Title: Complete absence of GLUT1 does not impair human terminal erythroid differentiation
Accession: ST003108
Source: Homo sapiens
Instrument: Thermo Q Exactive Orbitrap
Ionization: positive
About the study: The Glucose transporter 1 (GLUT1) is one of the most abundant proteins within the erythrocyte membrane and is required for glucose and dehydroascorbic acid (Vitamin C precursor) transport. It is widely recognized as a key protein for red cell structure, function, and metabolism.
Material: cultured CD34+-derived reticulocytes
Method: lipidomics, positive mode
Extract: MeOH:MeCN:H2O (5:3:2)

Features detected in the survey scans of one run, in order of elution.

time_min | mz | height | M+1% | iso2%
1.33 | 185.1173 | 3.4e4 | - | -
1.33 | 249.0630 | 2.9e4 | - | -
1.33 | 181.0647 | 2.4e4 | - | -
1.33 | 341.1746 | 1.6e4 | - | -
1.35 | 398.3264 | 1.7e5 | - | -
1.35 | 465.3452 | 5.5e4 | - | -
1.35 | 228.2203 | 3.6e4 | - | -
1.35 | 218.0700 | 2.9e4 | - | -
1.35 | 712.5943 | 2.1e4 | - | -
1.35 | 1119.2417 | 2.0e4 | - | -
1.35 | 720.4100 | 2.0e4 | - | -
1.35 | 270.3154 | 1.6e4 | - | -
1.35 | 191.0099 | 1.4e4 | - | -
1.37 | 509.2881 | 4.3e4 | - | -
1.37 | 263.1339 | 3.5e4 | - | -
1.37 | 299.1637 | 3.0e4 | - | -
1.37 | 313.2360 | 2.8e4 | - | -
1.37 | 321.2406 | 2.6e4 | - | -
1.37 | 241.1224 | 1.7e4 | - | -
1.37 | 567.3450 | 1.6e4 | - | -
1.39 | 632.1711 | 1.5e5 | 40 | -
1.39 | 448.2720 | 1.0e5 | - | -
1.39 | 386.3264 | 9.9e4 | - | -
1.39 | 143.1543 | 4.1e4 | - | -
1.39 | 250.0606 | 2.3e4 | - | -
1.39 | 198.1966 | 2.0e4 | - | -
1.39 | 227.2347 | 1.6e4 | - | -
1.39 | 267.1594 | 1.4e4 | - | -
1.42 | 846.5486 | 5.1e4 | 64 | -
1.42 | 175.9852 | 2.7e4 | - | -
1.42 | 210.1966 | 2.3e4 | - | -
1.42 | 229.1435 | 2.1e4 | - | -
1.42 | 1179.2083 | 2.1e4 | - | -
1.42 | 232.0365 | 2.0e4 | - | -
1.44 | 523.3416 | 1.2e5 | - | -
1.44 | 363.2891 | 8.9e4 | - | -
1.44 | 299.2581 | 8.7e4 | 20 | -
1.44 | 722.5046 | 8.1e4 | - | -
1.44 | 467.2792 | 8.0e4 | - | -
1.44 | 199.0754 | 2.5e4 | - | -
1.44 | 415.3202 | 2.5e4 | - | -
1.44 | 309.2271 | 1.8e4 | - | -
1.46 | 678.4783 | 1.0e5 | - | -
1.46 | 494.3242 | 9.9e4 | 26 | -
1.46 | 418.2109 | 8.6e4 | - | -
1.46 | 161.0658 | 6.0e4 | - | -
1.46 | 440.1935 | 4.4e4 | - | -
1.46 | 452.3120 | 3.7e4 | - | -
1.46 | 676.2343 | 2.1e4 | - | -
1.46 | 213.1849 | 1.8e4 | - | -
1.46 | 253.1800 | 1.8e4 | - | -
1.46 | 293.2105 | 1.7e4 | - | -
1.48 | 634.4522 | 9.8e4 | - | -
1.48 | 247.2419 | 6.6e4 | - | -
1.48 | 424.2195 | 4.6e4 | - | -
1.48 | 316.2846 | 2.4e4 | - | -
1.48 | 311.2579 | 2.3e4 | - | -
1.50 | 590.4261 | 9.7e4 | - | -
1.50 | 272.2582 | 8.1e4 | - | -
1.50 | 574.3160 | 7.9e4 | - | -
1.50 | 372.1007 | 5.5e4 | - | -
1.50 | 158.0488 | 3.3e4 | - | -
1.50 | 183.0099 | 3.3e4 | - | -
1.50 | 237.1486 | 2.5e4 | - | -
1.50 | 262.1498 | 2.3e4 | - | -
1.50 | 267.2317 | 2.1e4 | - | -
1.50 | 265.2525 | 1.7e4 | - | -
1.53 | 299.0616 | 1.5e5 | - | -
1.53 | 546.4000 | 9.8e4 | - | -
1.53 | 524.2983 | 7.7e4 | - | -
1.53 | 642.3421 | 5.5e4 | 39 | -
1.53 | 227.2007 | 4.1e4 | - | -
1.53 | 485.2884 | 3.8e4 | - | -
1.53 | 263.2368 | 3.2e4 | - | -
1.53 | 419.3150 | 2.3e4 | - | -
1.53 | 293.2474 | 2.0e4 | - | -
1.55 | 541.3516 | 1.8e5 | - | -
1.55 | 412.3417 | 1.8e5 | - | -
1.55 | 490.3163 | 3.4e4 | - | -
1.55 | 318.3001 | 2.9e4 | - | -
1.55 | 173.0961 | 1.9e4 | - | -
1.55 | 184.1332 | 1.8e4 | - | -
1.55 | 220.1696 | 1.6e4 | - | -
1.57 | 1051.7142 | 1.9e5 | 54 | 22
1.57 | 524.2748 | 1.3e5 | - | -
1.57 | 542.3217 | 9.9e4 | - | -
1.57 | 688.5199 | 9.4e4 | - | -
1.57 | 389.3046 | 6.9e4 | - | -
1.57 | 403.2308 | 6.1e4 | - | -
1.57 | 622.3345 | 5.8e4 | - | -
1.57 | 458.3472 | 5.3e4 | - | -
1.57 | 369.1247 | 4.2e4 | - | -
1.57 | 674.2181 | 3.2e4 | - | -
1.57 | 578.3088 | 3.2e4 | - | -
1.57 | 430.2587 | 2.5e4 | - | -
1.57 | 255.1954 | 2.2e4 | - | -
1.57 | 413.2315 | 2.0e4 | - | -
1.59 | 616.1765 | 1.4e5 | 41 | -
1.59 | 644.4939 | 1.1e5 | - | -
1.59 | 353.3523 | 7.6e4 | - | -
1.59 | 280.2613 | 6.4e4 | - | -
1.59 | 511.3034 | 6.1e4 | - | -
1.59 | 706.4276 | 3.9e4 | - | -
1.59 | 404.2535 | 3.5e4 | - | -
1.59 | 199.1692 | 3.2e4 | - | -
1.59 | 158.1542 | 1.8e4 | - | -
1.61 | 478.2929 | 2.0e5 | 29 | -
1.61 | 466.3290 | 1.9e5 | 26 | -
1.61 | 600.4677 | 1.2e5 | - | -
1.61 | 704.4120 | 2.5e4 | - | -
1.61 | 283.2264 | 2.5e4 | - | -
1.61 | 139.0753 | 2.0e4 | - | -
1.63 | 556.4416 | 1.4e5 | 29 | -
1.63 | 300.2895 | 1.0e5 | - | -
1.63 | 508.3397 | 6.7e4 | - | -
1.63 | 394.2713 | 5.0e4 | - | -
1.63 | 570.3553 | 4.6e4 | - | -
1.63 | 576.3295 | 3.6e4 | - | -
1.63 | 507.2859 | 2.1e4 | - | -
1.66 | 512.4157 | 1.5e5 | 30 | -
1.66 | 548.3173 | 1.4e5 | 65 | -
1.66 | 267.1225 | 1.1e5 | - | -
1.66 | 702.3983 | 5.6e4 | 36 | -
1.68 | 468.3895 | 1.5e5 | - | -
1.68 | 415.3204 | 1.1e5 | - | -
1.68 | 662.3657 | 7.5e4 | - | -
1.68 | 702.5361 | 3.2e4 | - | -
1.68 | 489.3172 | 2.5e4 | - | -
1.70 | 299.3055 | 1.9e5 | - | -
1.70 | 313.3211 | 1.6e5 | - | -
1.70 | 402.3575 | 1.6e5 | - | -
1.70 | 424.3629 | 1.4e5 | - | -
1.70 | 228.2321 | 6.2e4 | - | -
1.70 | 658.5093 | 5.2e4 | - | -
1.70 | 682.3907 | 4.7e4 | - | -
1.70 | 408.3620 | 3.8e4 | - | -
1.70 | 615.4869 | 3.7e4 | - | -
1.70 | 153.0909 | 3.2e4 | - | -
1.70 | 690.3973 | 3.1e4 | - | -
1.70 | 831.5561 | 3.1e4 | - | -
1.70 | 445.2916 | 3.0e4 | - | -
1.70 | 219.1743 | 2.3e4 | - | -
1.70 | 355.2875 | 2.2e4 | - | -
1.70 | 614.1600 | 2.1e4 | - | -
1.72 | 608.3555 | 1.3e5 | - | -
1.72 | 813.5205 | 1.0e5 | - | -
1.72 | 372.3472 | 6.8e4 | - | -
1.72 | 666.3608 | 6.3e4 | - | -
1.72 | 750.5254 | 5.4e4 | - | -
1.72 | 380.3368 | 5.1e4 | - | -
1.72 | 200.0958 | 2.5e4 | - | -
1.72 | 241.1797 | 1.9e4 | - | -
1.74 | 313.2735 | 1.4e5 | - | -
1.74 | 504.3085 | 1.3e5 | 39 | -
1.74 | 363.3102 | 5.1e4 | - | -
1.74 | 463.3165 | 4.4e4 | - | -
1.74 | 267.1592 | 2.3e4 | - | -
1.76 | 620.3919 | 1.8e5 | 41 | -
1.76 | 339.2892 | 1.4e5 | - | -
1.76 | 638.3660 | 1.3e5 | - | -
1.76 | 570.4573 | 1.3e5 | 32 | -
1.76 | 371.3631 | 1.0e5 | - | -
1.76 | 614.4833 | 9.3e4 | - | -
1.76 | 560.3120 | 9.2e4 | - | -
1.76 | 708.4078 | 8.4e4 | - | -
1.76 | 353.3524 | 8.2e4 | - | -
1.76 | 634.3712 | 8.1e4 | - | -
1.76 | 692.4480 | 6.9e4 | - | -
1.76 | 620.4282 | 6.8e4 | - | -
1.76 | 706.3928 | 5.0e4 | - | -
1.76 | 707.4562 | 4.7e4 | - | -
1.76 | 567.3458 | 4.0e4 | - | -
1.76 | 263.1595 | 2.7e4 | - | -
1.76 | 664.4173 | 2.4e4 | - | -
1.76 | 184.1696 | 2.2e4 | - | -
1.76 | 235.2055 | 2.2e4 | - | -
1.76 | 213.1849 | 2.1e4 | - | -
1.76 | 197.1536 | 2.0e4 | - | -
1.79 | 572.3711 | 1.9e5 | - | -
1.79 | 482.4052 | 1.9e5 | 29 | -
1.79 | 251.0466 | 1.6e5 | - | -
1.79 | 690.4327 | 1.5e5 | - | -
1.79 | 636.3870 | 7.6e4 | - | -
1.79 | 311.1040 | 4.7e4 | - | -
1.79 | 421.2247 | 4.6e4 | - | -
1.79 | 722.4220 | 3.7e4 | - | -
1.79 | 503.3334 | 2.8e4 | - | -
1.79 | 264.1718 | 2.3e4 | - | -
1.79 | 283.1751 | 2.0e4 | - | -
1.81 | 720.4078 | 1.1e5 | - | -
1.81 | 650.3660 | 9.5e4 | - | -
1.81 | 346.3314 | 7.8e4 | - | -
1.81 | 564.3292 | 7.8e4 | - | -
1.81 | 285.2423 | 3.7e4 | - | -
1.81 | 462.2965 | 2.9e4 | - | -
1.81 | 155.1066 | 2.5e4 | - | -
1.83 | 412.3897 | 1.9e5 | - | -
1.83 | 445.1200 | 1.8e5 | - | -
1.83 | 368.3522 | 1.8e5 | - | -
1.83 | 438.3788 | 1.8e5 | 26 | -
1.83 | 303.2318 | 1.5e5 | - | -
1.83 | 706.4568 | 1.1e5 | - | -
1.83 | 664.3816 | 7.0e4 | - | -
1.83 | 459.3071 | 3.0e4 | - | -
1.85 | 268.2998 | 1.6e5 | - | -
1.85 | 548.3710 | 1.4e5 | - | -
1.85 | 1165.7464 | 1.1e5 | 69 | -
1.85 | 522.3216 | 6.6e4 | - | -
1.85 | 704.4473 | 6.0e4 | - | -
1.87 | 731.4843 | 1.7e5 | 51 | -
1.87 | 562.8346 | 1.6e5 | - | -
1.87 | 1123.6586 | 1.4e5 | - | -
1.87 | 352.3209 | 1.3e5 | - | -
1.87 | 421.2710 | 1.0e5 | - | -
1.87 | 308.0910 | 8.2e4 | - | -
1.87 | 764.5437 | 6.5e4 | - | -
1.87 | 716.5516 | 4.6e4 | - | -
1.87 | 408.2872 | 3.8e4 | - | -
1.87 | 204.1136 | 3.3e4 | - | -
1.87 | 237.2212 | 2.4e4 | - | -
1.87 | 415.2810 | 2.2e4 | - | -
1.90 | 491.2931 | 1.7e5 | - | -
1.90 | 506.3608 | 1.5e5 | 25 | -
1.90 | 394.3527 | 9.1e4 | - | -
1.90 | 660.4228 | 6.7e4 | - | -
1.90 | 672.5252 | 5.6e4 | - | -
1.90 | 604.3607 | 5.2e4 | - | -
1.90 | 667.9500 | 5.2e4 | 80 | -
1.90 | 377.3262 | 4.5e4 | - | -
1.90 | 1116.2418 | 2.7e4 | - | -
1.90 | 441.2245 | 2.3e4 | - | -
1.92 | 494.3602 | 1.6e5 | - | -
1.92 | 584.4725 | 1.3e5 | 31 | -
1.92 | 662.4386 | 1.1e5 | 36 | -
1.92 | 420.3318 | 1.1e5 | - | -
1.92 | 606.3771 | 9.4e4 | - | -
1.92 | 628.4990 | 9.0e4 | - | -
1.92 | 536.3708 | 7.6e4 | - | -
1.92 | 692.4124 | 7.4e4 | - | -
1.92 | 730.4644 | 6.9e4 | - | -
1.92 | 461.3585 | 5.2e4 | - | -
1.92 | 171.1379 | 5.1e4 | - | -
1.92 | 550.3510 | 4.5e4 | - | -
1.92 | 333.2997 | 2.8e4 | - | -
1.92 | 297.2788 | 2.4e4 | - | -
1.94 | 399.3255 | 1.5e5 | - | -
1.94 | 634.4444 | 1.4e5 | - | -
1.94 | 678.4330 | 1.1e5 | - | -
1.94 | 706.4270 | 7.3e4 | - | -
1.94 | 618.3765 | 6.1e4 | - | -
1.94 | 223.1693 | 2.4e4 | - | -
1.96 | 778.5575 | 1.8e5 | - | -
1.96 | 540.4468 | 1.4e5 | 35 | -
1.96 | 674.4380 | 1.1e5 | - | -
1.96 | 417.3356 | 1.0e5 | - | -
1.96 | 630.3759 | 4.3e4 | - | -
1.96 | 403.2434 | 2.2e4 | - | -
1.98 | 676.4537 | 1.9e5 | 40 | -
1.98 | 312.3620 | 1.8e5 | - | -
1.98 | 636.4591 | 1.5e5 | - | -
1.98 | 636.3878 | 1.5e5 | - | -
1.98 | 399.3578 | 5.0e4 | - | -
1.98 | 864.5568 | 4.4e4 | - | -
2.00 | 631.3308 | 1.4e5 | - | -
2.00 | 430.3894 | 1.3e5 | - | -
2.00 | 794.5536 | 1.1e5 | 42 | -
2.00 | 590.3822 | 9.7e4 | 52 | -
2.00 | 878.5370 | 8.4e4 | - | -
2.00 | 353.3409 | 8.0e4 | - | -
2.00 | 804.5373 | 6.0e4 | - | -
2.00 | 134.1176 | 3.4e4 | - | -
2.00 | 981.2781 | 2.9e4 | - | -
2.00 | 517.3483 | 2.9e4 | - | -
2.00 | 892.5164 | 2.8e4 | - | -
2.03 | 848.5630 | 1.5e5 | 46 | -
2.03 | 690.4695 | 1.4e5 | 41 | -
2.03 | 592.3971 | 1.3e5 | 46 | -
2.03 | 636.4231 | 1.2e5 | - | -
2.03 | 439.3416 | 1.2e5 | - | -
2.03 | 876.5229 | 1.1e5 | 57 | -
2.03 | 501.3322 | 9.1e4 | - | -
2.03 | 648.4229 | 8.0e4 | - | -
2.03 | 718.4633 | 6.6e4 | - | -
2.03 | 316.3206 | 5.9e4 | - | -
2.03 | 874.5081 | 5.4e4 | - | -
2.03 | 662.4738 | 4.6e4 | - | -
2.03 | 493.3629 | 3.5e4 | - | -
2.03 | 279.1482 | 3.2e4 | - | -
2.03 | 806.5157 | 3.1e4 | - | -
2.03 | 294.1779 | 2.4e4 | - | -
2.03 | 225.2074 | 2.3e4 | - | -
2.05 | 602.3769 | 1.6e5 | - | -
2.05 | 341.3047 | 1.4e5 | - | -
2.05 | 408.3683 | 1.3e5 | - | -
2.05 | 846.5479 | 8.1e4 | 54 | -
2.05 | 734.4949 | 7.7e4 | - | -
2.05 | 391.3412 | 6.3e4 | - | -
2.05 | 700.4531 | 5.4e4 | - | -
2.05 | 405.2606 | 2.6e4 | - | -
2.05 | 200.0957 | 2.4e4 | - | -
2.07 | 376.3185 | 9.5e4 | - | -
2.07 | 385.3787 | 8.3e4 | - | -
2.07 | 319.2996 | 6.5e4 | - | -
2.07 | 212.2008 | 4.6e4 | - | -
2.07 | 804.5006 | 3.8e4 | - | -
2.07 | 918.6057 | 3.5e4 | - | -
2.09 | 431.0681 | 1.8e5 | - | -
2.09 | 355.0698 | 1.1e5 | - | -
2.09 | 714.4734 | 1.1e5 | - | -
2.09 | 431.2757 | 5.5e4 | - | -
2.09 | 520.3478 | 2.8e4 | - | -
2.09 | 176.9831 | 2.7e4 | - | -
2.11 | 793.5770 | 1.5e5 | - | -
2.11 | 374.3630 | 1.4e5 | - | -
2.11 | 282.2792 | 1.3e5 | - | -
2.11 | 313.2735 | 1.2e5 | - | -
2.11 | 353.2664 | 8.9e4 | - | -
2.11 | 393.3475 | 8.7e4 | - | -
2.11 | 864.5942 | 3.5e4 | - | -
2.13 | 860.5287 | 1.6e5 | 41 | 26
2.13 | 349.2374 | 4.6e4 | - | -
2.13 | 852.5910 | 3.9e4 | - | -
2.16 | 715.5379 | 1.5e5 | - | -
2.16 | 717.5537 | 1.3e5 | - | -
2.16 | 858.5132 | 1.3e5 | 47 | -
2.16 | 580.3977 | 1.1e5 | - | -
2.16 | 457.2905 | 3.0e4 | - | -
2.16 | 283.1749 | 2.7e4 | - | -
2.16 | 153.1023 | 2.2e4 | - | -
2.18 | 892.5900 | 9.8e4 | 49 | -
2.18 | 920.6212 | 6.6e4 | 52 | -
2.18 | 365.3205 | 5.2e4 | - | -
2.18 | 702.4688 | 5.0e4 | - | -
2.18 | 903.6139 | 3.8e4 | - | -
2.18 | 265.2526 | 2.7e4 | - | -
2.18 | 527.3186 | 2.5e4 | - | -
2.18 | 182.1904 | 2.3e4 | - | -
2.18 | 139.0753 | 2.3e4 | - | -
2.18 | 181.1699 | 2.2e4 | - | -
2.20 | 786.5271 | 1.1e5 | - | -
2.20 | 445.1201 | 1.0e5 | - | -
2.20 | 776.5423 | 1.0e5 | 49 | -
2.20 | 788.5071 | 9.3e4 | 44 | -
2.20 | 704.4853 | 6.7e4 | - | -
2.20 | 875.5836 | 5.7e4 | - | -
2.20 | 888.5594 | 4.0e4 | - | -
2.20 | 890.5739 | 3.9e4 | - | -
2.20 | 265.1434 | 3.3e4 | - | -
2.20 | 790.5228 | 3.1e4 | - | -
2.20 | 372.3473 | 3.0e4 | - | -
2.20 | 985.2344 | 2.5e4 | - | -
2.20 | 197.1173 | 2.0e4 | - | -
2.22 | 706.5011 | 1.4e5 | - | -
2.22 | 459.2683 | 6.2e4 | - | -
2.22 | 900.5944 | 5.6e4 | - | -
2.22 | 517.3165 | 5.0e4 | - | -
2.22 | 834.5471 | 3.1e4 | - | -
2.22 | 199.1693 | 2.7e4 | - | -
2.22 | 146.1176 | 2.3e4 | - | -
2.22 | 169.1335 | 1.9e4 | - | -
2.24 | 627.4612 | 9.1e4 | - | -
2.24 | 340.3937 | 9.1e4 | - | -
2.24 | 270.2790 | 8.0e4 | - | -
2.24 | 718.5010 | 8.0e4 | 40 | -
2.24 | 872.5642 | 6.8e4 | 57 | -
2.24 | 818.5524 | 5.5e4 | - | -
2.24 | 385.2341 | 4.9e4 | - | -
2.24 | 844.5683 | 4.5e4 | - | -
2.24 | 421.3059 | 3.9e4 | - | -
2.24 | 555.2442 | 3.8e4 | - | -
2.24 | 159.0417 | 1.9e4 | - | -
2.26 | 463.3777 | 1.8e5 | - | -
2.26 | 856.5696 | 1.5e5 | - | -
2.26 | 399.3258 | 1.5e5 | - | -
2.26 | 413.3410 | 1.4e5 | - | -
2.26 | 620.4286 | 1.4e5 | - | -
2.26 | 874.5801 | 9.9e4 | - | -
2.26 | 209.1535 | 7.2e4 | - | -
2.26 | 902.6111 | 6.5e4 | - | -
2.26 | 786.4911 | 5.9e4 | - | -
2.26 | 904.6257 | 5.4e4 | - | -
2.26 | 830.5162 | 3.9e4 | - | -
2.26 | 325.3101 | 3.5e4 | - | -
2.26 | 812.5061 | 3.1e4 | - | -
2.26 | 156.0787 | 2.3e4 | - | -
2.26 | 335.1252 | 2.3e4 | - | -
2.26 | 184.1696 | 2.1e4 | - | -
2.29 | 395.3884 | 8.3e4 | - | -
2.29 | 429.0885 | 6.6e4 | - | -
2.29 | 864.6289 | 5.2e4 | - | -
2.29 | 832.5313 | 5.1e4 | - | -
2.31 | 372.1007 | 6.5e4 | - | -
2.31 | 298.3466 | 6.0e4 | - | -
2.31 | 339.3257 | 2.5e4 | - | -
2.33 | 848.6094 | 1.8e5 | - | -
2.33 | 774.5262 | 8.3e4 | 56 | -
2.33 | 748.5113 | 6.7e4 | - | -
2.33 | 850.6165 | 5.0e4 | - | -
2.33 | 415.2437 | 3.4e4 | - | -
2.33 | 263.1594 | 3.2e4 | - | -
